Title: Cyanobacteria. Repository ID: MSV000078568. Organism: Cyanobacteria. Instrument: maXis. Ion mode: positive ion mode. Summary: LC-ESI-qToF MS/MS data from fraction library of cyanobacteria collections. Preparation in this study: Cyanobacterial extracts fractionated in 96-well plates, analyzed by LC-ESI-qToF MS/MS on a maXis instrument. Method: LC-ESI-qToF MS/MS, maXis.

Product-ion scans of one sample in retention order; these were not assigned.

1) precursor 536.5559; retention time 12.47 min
MAJOR [> 15 %]: m/z 266.086 279.301 533.602 534.824 536.561 497.484 231.210 272.299 331.135 519.809 157.170 227.058 533.826 198.067 402.125 443.072 469.522 534.520 412.340 412.486 440.369 490.031

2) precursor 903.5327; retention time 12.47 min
MAJOR [> 15 %]: m/z 227.057 901.989 591.532 635.176 563.533 499.143 623.571 295.075 508.825 531.496 840.075 901.146 771.198 159.040 538.170 363.097 567.148
MINOR [≤ 15 %]: m/z 627.565 703.190 839.252 431.115 231.216

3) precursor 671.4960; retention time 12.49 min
MAJOR [> 15 %]: m/z 275.289 315.339 625.803 626.807 234.267 345.397 344.388 276.292
MINOR [≤ 15 %]: m/z 343.384 316.341 627.807 235.270 515.678 669.811 235.236 346.403 273.309 227.057 363.091 274.315 317.343 361.399

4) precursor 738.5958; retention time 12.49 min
MAJOR [> 15 %]: m/z 236.259 227.057 470.139 402.121 735.953 735.855 363.096 652.791 669.815 672.788 735.929 538.154 736.940 108.019 606.181 329.358 647.802 474.336 215.059 238.267
MINOR [≤ 15 %]: m/z 113.111 331.299

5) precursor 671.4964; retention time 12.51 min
MAJOR [> 15 %]: m/z 275.152 625.493 315.182 626.496 234.152 671.497
MINOR [≤ 15 %]: m/z 343.211 276.155 345.227 316.186 344.218 627.498 235.121 515.428 669.476 235.155 346.228 274.181 273.172 516.428 223.123 362.913

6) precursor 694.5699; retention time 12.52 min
MAJOR [> 15 %]: m/z 259.121 649.492 219.092 691.463 692.465 650.498 298.224 218.118 411.237 651.496 367.213 299.230 369.232 260.125 177.082 158.958 338.248 303.228 366.284 220.097
MINOR [≤ 15 %]: m/z 275.191 412.240

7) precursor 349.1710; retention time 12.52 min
MAJOR [> 15 %]: m/z 349.170
MINOR [≤ 15 %]: m/z 347.245 346.230 318.154 347.182 302.160 213.002 92.054 347.064 340.070 256.252
